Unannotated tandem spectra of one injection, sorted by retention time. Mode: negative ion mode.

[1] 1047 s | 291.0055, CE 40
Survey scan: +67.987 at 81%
Ion m/z: 108.9549 111.0150 114.9580 136.1714 148.0048 154.9881 179.9596 179.9922 188.9780 189.1166 191.9432 197.0683 200.9527 208.9959 238.9440 243.1163 271.1253 279.0094 280.6883 283.9831 284.3171 285.2835
Relative: 508 543 317 635 321 798 508 478 444 319 286 478 1000 263 255 287 286 339 698 259 255 311

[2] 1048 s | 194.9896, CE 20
Ion m/z: 100.9618 103.0987 109.0647 129.9991 132.9812 135.0499 141.9102 145.9815 165.0673 168.1277 171.9403 175.9202 176.7836 177.1582 180.0580 183.8265 185.1596 191.1012 191.8806
Relative: 22 32 1000 44 35 24 23 24 70 31 28 59 59 31 431 35 27 68 23

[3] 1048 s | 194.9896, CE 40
Ion m/z: 104.0292 105.8458 116.8933 120.9764 124.0514 126.8667 128.0483 138.0879 138.9769 141.8442 143.0984 149.9483 152.0031 153.0572 161.9730 162.1146 166.1455 167.0026 170.7886 170.9843 175.2154 187.1947
Relative: 250 262 321 559 250 223 761 269 356 605 286 214 499 196 321 501 249 218 214 1000 641 356

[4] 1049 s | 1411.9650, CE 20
Ion m/z: 261.8410 408.4389 515.0540 523.0146 630.0596 704.0470 786.5297 984.0369 1042.1223 1094.1964 1188.1156 1278.1237 1291.9824 1298.0769 1328.0706 1331.1381 1364.0963 1372.0714 1377.1825 1394.0059 1395.0931 1411.9619
Relative: 32 33 79 94 50 32 50 33 31 33 31 51 69 65 106 33 35 39 33 111 56 1000

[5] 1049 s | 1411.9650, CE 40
Ion m/z: 152.9931 302.9757 385.0302 389.2106 403.2266 415.2244 447.0031 459.0481 469.0247 469.3467 530.9795 559.9977 643.4273 657.4470 669.4428 683.4648 685.4772 695.4587 852.1439 856.0491 1293.0638 1411.9623
Relative: 150 91 180 143 145 105 179 86 97 133 98 118 104 192 187 127 118 101 114 87 81 1000

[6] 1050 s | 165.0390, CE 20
Ion m/z: 105.9034 116.9911 121.0647 125.0407 125.9014 134.1722 136.1105 137.1698 149.8333 153.0293 154.9664 158.0855 160.1727
Relative: 30 280 1000 44 21 34 51 56 21 30 21 141 42

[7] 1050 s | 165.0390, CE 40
Ion m/z: 104.1173 126.8276 137.1346 142.9762 147.9777 153.0508 160.9789 162.8589
Relative: 947 282 346 301 301 406 282 1000

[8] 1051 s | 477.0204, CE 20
Ion m/z: 127.0432 136.9798 139.0767 230.9901 236.0116 238.9794 248.1679 255.0081 298.0130 305.0052 322.9801 327.0077 329.1404 330.9972 333.0050 336.9947 350.9861 357.0010 365.2516 371.0122 383.0485 413.3745
Relative: 820 636 795 363 722 974 342 811 953 730 498 490 659 1000 350 465 302 628 343 306 471 836

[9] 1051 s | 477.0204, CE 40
Ion m/z: 127.0174 176.9927 206.9776 211.9767 216.9884 220.9844 236.9940 264.9851 270.1759 271.9910 273.0135 276.0237 277.0074 278.9797 283.0057 285.9905 307.0323 354.9785 396.9763 409.2747 430.3765 430.4204
Relative: 386 1000 789 962 729 728 994 583 313 187 387 682 496 662 428 279 871 602 201 391 846 185

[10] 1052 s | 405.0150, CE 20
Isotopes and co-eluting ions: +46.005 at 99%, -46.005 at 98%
Ion m/z: 111.0189 111.8482 194.9809 238.9921 248.9964 260.9972 266.9895 272.9975 275.1484 277.0099 277.7853 280.9739 281.0001 286.8200 309.9934 317.0031 318.0178 324.9701 356.9780 357.0098 380.2976 385.0393
Relative: 438 126 539 350 283 1000 229 424 293 278 167 486 391 61 478 393 273 198 373 319 58 417

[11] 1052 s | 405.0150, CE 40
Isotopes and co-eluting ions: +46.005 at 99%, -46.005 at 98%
Ion m/z: 103.9898 117.9972 155.9114 195.8031 200.9081 202.9812 206.0212 212.9932 229.0805 230.9830 231.0139 240.9878 245.7690 254.9888 256.9806 260.9969 266.1280 290.9928 305.8679 324.8590 327.8720 384.7160
Relative: 122 47 45 71 109 595 44 110 64 587 74 1000 233 311 602 273 86 699 126 407 47 175

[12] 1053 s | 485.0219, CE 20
Ion m/z: 123.0034 163.9791 173.0023 176.9797 206.0265 227.9961 273.8226 279.0075 311.9969 317.0154 318.9776 319.0160 324.9897 331.0311 337.0129 340.9766 341.0221 344.0022 360.9637 361.9971 362.9890 369.2631
Relative: 648 362 613 396 534 239 394 347 665 237 390 226 452 261 731 993 341 456 240 226 1000 298

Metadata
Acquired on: Agilent 6560 Ion Mobility
Preparation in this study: Cell lysis, methanol protein precipitation, MTBE liquid-liquid extraction with SPLASH LIPIDOMIX; hydrophobic phase analysed by reversed-phase LC-MS (Hypersil GOLD aQ) on Agilent 6560 ion mobility, negative mode.
This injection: run type: pooled QC; method: negative mode, DDA, reversed phase lipidomics; material: Kidney; chromatography: Reversed phase; Thermo Hypersil GOLD aQ (100 x 2.1mm,1.9um)
Data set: Hypertonic stress promotes intracellular lipid accumulation via glutamine anaplerosis
